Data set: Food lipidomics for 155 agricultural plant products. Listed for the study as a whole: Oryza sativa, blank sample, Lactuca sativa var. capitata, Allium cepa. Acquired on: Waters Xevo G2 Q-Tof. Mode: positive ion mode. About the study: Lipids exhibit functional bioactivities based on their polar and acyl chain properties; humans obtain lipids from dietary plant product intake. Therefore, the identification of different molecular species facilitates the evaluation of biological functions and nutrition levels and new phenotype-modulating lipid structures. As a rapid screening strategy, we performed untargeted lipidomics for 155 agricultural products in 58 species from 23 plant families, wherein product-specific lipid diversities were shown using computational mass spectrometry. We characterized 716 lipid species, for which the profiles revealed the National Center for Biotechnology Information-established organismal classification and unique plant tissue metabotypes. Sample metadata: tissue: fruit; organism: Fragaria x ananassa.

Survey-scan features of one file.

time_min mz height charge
6.35 682.686 3.2e2 -
6.35 427.378 2.5e2 -
6.36 167.036 7.5e2 -
6.36 758.551 7.3e2 -
6.36 861.721 5.5e2 -
6.36 870.717 5.4e2 -
6.36 688.504 5.4e2 -
6.36 970.816 5.2e2 -
6.36 1462.021 2.7e2 -
6.36 831.650 2.4e2 -
6.36 885.731 2.3e2 -
6.36 338.339 4.6e2 -
6.36 877.734 4.3e2 -
6.36 943.779 4.1e2 -
6.36 902.777 3.4e2 -
6.36 301.221 3.0e2 -
6.36 888.768 6.9e2 -
6.36 860.739 6.9e2 -
6.36 965.816 4.6e2 -
6.36 871.701 4.4e2 -
6.36 978.778 4.0e2 1
6.36 139.123 4.0e2 -
6.37 923.769 9.5e2 -
6.37 899.698 9.4e2 1
6.37 929.767 8.7e2 -
6.37 1460.959 8.1e2 -
6.37 922.756 6.3e2 -
6.37 892.703 6.2e2 -
6.37 171.148 5.7e2 -
6.37 842.643 5.2e2 -
6.37 682.667 5.0e2 -
6.37 1074.834 3.9e2 -
6.37 712.500 2.7e2 -
6.37 716.507 2.6e2 -
6.38 147.934 7.5e2 -
6.38 190.959 4.9e2 -
6.38 783.570 3.6e2 -
6.38 1039.847 3.2e2 -
6.38 929.672 3.2e2 -
6.38 1003.821 2.2e2 -
6.39 927.788 8.4e2 -
6.39 936.766 8.3e2 1
6.39 834.240 4.5e2 -
6.39 1025.844 4.1e2 -
6.39 877.751 3.3e2 -
6.39 691.500 2.3e2 -
6.40 898.700 8.8e2 -
6.40 930.775 6.8e2 -
6.40 956.802 4.8e2 -
6.40 784.565 4.1e2 -
6.40 714.514 4.0e2 -
6.40 1003.847 3.9e2 -
6.40 833.221 3.9e2 -
6.40 865.668 2.7e2 -
6.40 942.800 2.5e2 -
6.41 913.679 8.4e2 -
6.41 944.805 2.8e2 -
6.42 891.684 7.5e2 -
6.42 835.236 4.4e2 -
6.42 940.795 3.0e2 -
6.42 757.540 2.7e2 -
6.43 851.709 8.2e2 1
6.43 1002.814 8.0e2 -
6.43 832.239 6.8e2 -
6.43 873.594 3.0e2 -
6.43 183.154 2.3e2 -
6.43 1025.817 6.7e2 -
6.43 892.720 4.3e2 -
6.43 969.794 4.2e2 -
6.43 1016.839 3.8e2 -
6.43 971.807 2.3e2 -
6.43 155.122 2.3e2 -
6.44 784.576 8.2e2 -
6.44 927.780 8.1e2 -
6.44 781.552 6.6e2 -
6.44 877.736 5.7e2 -
6.44 955.838 4.9e2 -
6.44 784.662 4.1e2 -
6.44 917.717 3.9e2 -
6.44 1038.833 3.4e2 -
6.44 846.748 2.8e2 -
6.44 785.646 2.6e2 -
6.44 909.638 2.4e2 -
6.44 118.087 2.4e2 -
6.44 852.738 2.2e2 -
6.44 694.664 1.0e3 1
6.44 753.341 4.9e2 -
6.45 782.568 8.9e2 -
6.45 169.134 7.9e2 -
6.45 786.569 2.6e2 -
6.45 1024.801 7.8e2 -
6.45 756.538 4.5e2 -
6.45 871.679 3.9e2 -
6.45 917.730 3.9e2 -
6.45 835.253 2.4e2 -
6.46 860.730 6.2e2 -
6.46 796.377 5.6e2 -
6.46 956.776 3.7e2 -
6.46 756.568 2.8e2 -
6.46 128.105 2.3e2 -
